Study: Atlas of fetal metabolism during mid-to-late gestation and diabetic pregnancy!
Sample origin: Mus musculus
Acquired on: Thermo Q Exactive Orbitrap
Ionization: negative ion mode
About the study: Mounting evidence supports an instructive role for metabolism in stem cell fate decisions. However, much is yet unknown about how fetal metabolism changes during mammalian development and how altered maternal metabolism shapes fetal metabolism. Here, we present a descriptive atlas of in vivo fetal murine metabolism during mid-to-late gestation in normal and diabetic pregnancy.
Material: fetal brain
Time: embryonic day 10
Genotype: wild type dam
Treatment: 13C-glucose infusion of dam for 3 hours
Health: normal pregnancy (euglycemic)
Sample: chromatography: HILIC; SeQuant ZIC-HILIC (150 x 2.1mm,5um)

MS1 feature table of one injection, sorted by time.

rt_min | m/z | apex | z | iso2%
8.69 | 243.0268 | 1.7e5 | - | -
8.69 | 149.0353 | 1.7e5 | - | -
8.69 | 253.0495 | 6.8e4 | - | -
8.69 | 120.0280 | 5.1e4 | - | -
8.69 | 628.0559 | 4.7e4 | 1 | -
8.69 | 272.0027 | 4.4e4 | - | -
8.69 | 202.0710 | 3.2e4 | - | -
8.69 | 275.0443 | 3.0e4 | - | -
8.69 | 246.9675 | 2.8e4 | - | -
8.69 | 116.9271 | 2.3e4 | - | -
8.69 | 131.0247 | 2.2e4 | - | -
8.69 | 105.9345 | 1.9e4 | - | -
8.69 | 253.9918 | 1.8e4 | - | -
8.75 | 351.0468 | 2.7e5 | - | -
8.75 | 112.0502 | 2.2e5 | - | -
8.75 | 172.9569 | 7.9e4 | - | -
8.75 | 233.0772 | 7.8e4 | - | -
8.75 | 172.0239 | 5.1e4 | - | -
8.75 | 122.9662 | 2.4e4 | - | -
8.75 | 94.9547 | 2.2e4 | - | -
8.75 | 442.9612 | 2.0e4 | - | -
8.80 | 103.0297 | 1.6e5 | - | -
8.80 | 193.0343 | 1.5e5 | - | -
8.80 | 398.1295 | 1.4e5 | - | -
8.80 | 149.0264 | 1.1e5 | - | -
8.80 | 239.0336 | 9.7e4 | - | -
8.80 | 219.9772 | 7.6e4 | - | -
8.80 | 260.0883 | 7.4e4 | - | -
8.80 | 120.0190 | 5.9e4 | - | -
8.80 | 266.0877 | 5.8e4 | - | -
8.80 | 160.0238 | 4.6e4 | - | -
8.80 | 167.0087 | 4.5e4 | - | -
8.80 | 104.0331 | 4.1e4 | - | -
8.80 | 219.0613 | 3.5e4 | - | -
8.80 | 123.0186 | 3.0e4 | - | -
8.80 | 448.1123 | 2.1e4 | - | -
8.80 | 114.9567 | 1.6e4 | - | -
8.86 | 161.0078 | 2.9e5 | - | -
8.86 | 242.9904 | 1.9e5 | - | -
8.86 | 308.0042 | 1.4e5 | - | -
8.86 | 140.0541 | 5.1e4 | - | -
8.91 | 335.9648 | 2.3e5 | - | -
8.91 | 629.8949 | 2.0e5 | - | -
8.91 | 229.0112 | 7.8e4 | - | -
8.91 | 326.9878 | 5.9e4 | - | -
8.91 | 274.1405 | 3.6e4 | - | -
8.96 | 292.7910 | 2.8e5 | - | -
8.96 | 96.9632 | 2.5e5 | - | -
8.96 | 176.8730 | 2.1e5 | - | -
8.96 | 194.9079 | 2.0e5 | - | -
8.96 | 176.9104 | 2.0e5 | - | -
8.96 | 194.9664 | 1.9e5 | - | -
8.96 | 333.0586 | 1.7e5 | - | -
8.96 | 78.9392 | 1.2e5 | - | -
8.96 | 135.9437 | 1.2e5 | - | -
8.96 | 194.9955 | 1.2e5 | - | -
8.96 | 727.8726 | 1.1e5 | - | -
8.96 | 322.0440 | 9.5e4 | - | -
8.96 | 490.8803 | 8.3e4 | - | -
8.96 | 176.9950 | 7.5e4 | - | -
8.96 | 292.8549 | 6.9e4 | - | -
8.96 | 280.0349 | 6.3e4 | - | -
8.96 | 495.8654 | 5.7e4 | - | -
8.96 | 390.8184 | 3.5e4 | - | -
8.96 | 298.8565 | 3.4e4 | - | -
8.96 | 152.0340 | 3.3e4 | - | -
8.96 | 93.0163 | 3.3e4 | - | -
8.96 | 249.1489 | 2.6e4 | - | -
8.96 | 252.0387 | 2.5e4 | - | -
8.96 | 145.0607 | 1.9e4 | - | -
9.02 | 96.9621 | 2.6e5 | - | -
9.02 | 308.0568 | 2.2e5 | - | -
9.02 | 118.9502 | 2.1e5 | - | -
9.02 | 136.0216 | 2.1e5 | - | -
9.02 | 96.9537 | 1.9e5 | - | -
9.02 | 97.9724 | 1.7e5 | - | -
9.02 | 840.3080 | 1.4e5 | - | -
9.02 | 398.8851 | 1.3e5 | - | -
9.02 | 182.0085 | 1.3e5 | - | -
9.02 | 138.0183 | 1.2e5 | - | -
9.02 | 889.2962 | 1.0e5 | - | -
9.02 | 73.2308 | 1.0e5 | - | -
9.02 | 183.0301 | 9.6e4 | - | -
9.02 | 742.3307 | 8.5e4 | - | -
9.02 | 198.9168 | 8.0e4 | - | -
9.02 | 182.9875 | 7.7e4 | - | -
9.02 | 938.2840 | 7.3e4 | - | -
9.02 | 238.8935 | 7.2e4 | - | -
9.02 | 80.9622 | 6.6e4 | - | -
9.02 | 406.0333 | 5.9e4 | - | -
9.02 | 978.7592 | 5.6e4 | - | -
9.02 | 390.6963 | 5.1e4 | - | -
9.02 | 185.0280 | 4.6e4 | - | -
9.02 | 391.1076 | 4.4e4 | - | -
9.02 | 314.8921 | 4.3e4 | - | -
9.02 | 404.0522 | 4.3e4 | - | -
9.02 | 330.8696 | 4.2e4 | - | -
9.02 | 140.9752 | 4.1e4 | - | -
9.02 | 184.8935 | 3.8e4 | - | -
9.02 | 318.8600 | 3.5e4 | - | -
9.02 | 420.0204 | 3.0e4 | - | -
9.02 | 96.0078 | 2.9e4 | - | -
9.07 | 96.9816 | 2.7e5 | - | -
9.07 | 176.9084 | 2.4e5 | - | -
9.07 | 277.0324 | 2.3e5 | - | -
9.07 | 496.8617 | 2.0e5 | - | -
9.07 | 782.8064 | 1.9e5 | - | -
9.07 | 791.3200 | 1.7e5 | - | -
9.07 | 140.9160 | 1.6e5 | - | -
9.07 | 194.9845 | 1.6e5 | - | -
9.07 | 292.9720 | 1.6e5 | - | -
9.07 | 78.9501 | 1.4e5 | - | -
9.07 | 880.7832 | 1.4e5 | - | -
9.07 | 176.9428 | 1.4e5 | - | -
9.07 | 78.9652 | 1.1e5 | - | -
9.07 | 182.9358 | 1.1e5 | - | -
9.07 | 176.9411 | 1.0e5 | - | -
9.07 | 78.9760 | 1.0e5 | - | -
9.07 | 136.9608 | 9.3e4 | - | -
9.07 | 220.8831 | 9.0e4 | - | -
9.07 | 152.9258 | 8.9e4 | - | -
9.07 | 133.0278 | 7.8e4 | - | -
9.07 | 136.9483 | 7.6e4 | - | -
9.07 | 122.9055 | 7.3e4 | - | -
9.07 | 78.9544 | 6.4e4 | - | -
9.07 | 732.7204 | 6.2e4 | - | -
9.07 | 232.8928 | 5.4e4 | - | -
9.07 | 216.9150 | 5.4e4 | - | -
9.07 | 180.9510 | 5.4e4 | - | -
9.07 | 80.9638 | 5.4e4 | - | -
9.07 | 171.1380 | 5.2e4 | - | -
9.07 | 78.9599 | 5.0e4 | - | -
9.07 | 132.9449 | 4.8e4 | - | -
9.07 | 300.8495 | 4.6e4 | - | -
9.07 | 634.7437 | 4.1e4 | - | -
9.07 | 397.8884 | 3.8e4 | - | -
9.07 | 232.9016 | 3.7e4 | - | -
9.07 | 182.9286 | 3.6e4 | - | -
9.07 | 78.9483 | 3.4e4 | - | -
9.07 | 390.9866 | 3.2e4 | - | -
9.07 | 184.9321 | 3.1e4 | - | -
9.07 | 316.8679 | 3.1e4 | - | -
9.07 | 78.9627 | 2.8e4 | - | -
9.07 | 105.0543 | 2.7e4 | - | -
9.13 | 133.0532 | 2.0e5 | - | -
9.13 | 133.0507 | 1.6e5 | - | -
9.13 | 133.9990 | 7.2e4 | - | -
9.13 | 135.0022 | 6.2e4 | - | -
9.13 | 167.0009 | 5.0e4 | - | -
9.13 | 135.0609 | 4.6e4 | - | -
9.13 | 105.0179 | 4.3e4 | - | -
9.13 | 137.9392 | 4.1e4 | - | -
9.13 | 292.9550 | 4.1e4 | - | -
9.13 | 708.7754 | 4.0e4 | - | -
9.13 | 215.0663 | 3.1e4 | - | -
9.19 | 292.9797 | 1.8e5 | - | -
9.19 | 71.0124 | 1.5e5 | - | -
9.19 | 275.0213 | 1.5e5 | - | -
9.19 | 182.8978 | 9.4e4 | - | -
9.19 | 118.0123 | 8.9e4 | - | -
9.19 | 806.7522 | 8.5e4 | - | -
9.19 | 137.0236 | 6.9e4 | - | -
9.19 | 262.0320 | 6.6e4 | - | -
9.19 | 276.0243 | 6.4e4 | - | -
9.19 | 904.7278 | 5.9e4 | - | -
9.19 | 162.9566 | 5.7e4 | - | -
9.19 | 296.0075 | 4.9e4 | - | -
9.19 | 78.9554 | 3.9e4 | - | -
9.19 | 239.0591 | 3.8e4 | - | -
9.19 | 78.9491 | 2.5e4 | - | -
9.19 | 263.0357 | 2.5e4 | - | -
9.19 | 114.9891 | 2.3e4 | - | -
9.24 | 133.0078 | 2.2e5 | - | -
9.24 | 259.0217 | 2.0e5 | - | -
9.24 | 132.9950 | 1.9e5 | - | -
9.24 | 133.0170 | 1.4e5 | - | -
9.24 | 132.9921 | 1.3e5 | - | -
9.24 | 200.9851 | 1.3e5 | - | -
9.24 | 706.8120 | 1.2e5 | - | -
9.24 | 480.9810 | 1.1e5 | 1 | -
9.24 | 134.0335 | 1.1e5 | - | -
9.24 | 182.9911 | 1.1e5 | - | -
9.24 | 265.0422 | 1.0e5 | - | -
9.24 | 133.0196 | 1.0e5 | - | -
9.24 | 135.0347 | 1.0e5 | - | -
9.24 | 133.0337 | 9.6e4 | - | -
9.24 | 238.9763 | 9.0e4 | - | -
9.24 | 182.9551 | 8.4e4 | - | -
9.24 | 133.0029 | 7.8e4 | - | -
9.24 | 134.0584 | 7.4e4 | - | -
9.24 | 182.9716 | 7.3e4 | - | -
9.24 | 804.7882 | 7.2e4 | - | -
9.24 | 412.8688 | 7.1e4 | - | -
9.24 | 428.8557 | 6.9e4 | - | -
9.24 | 360.0087 | 4.9e4 | - | -
9.24 | 72.0157 | 4.0e4 | - | -
9.24 | 902.7630 | 3.8e4 | - | -
9.24 | 359.0053 | 3.0e4 | - | -
9.24 | 828.7330 | 2.9e4 | - | -
9.24 | 182.9461 | 2.3e4 | - | -
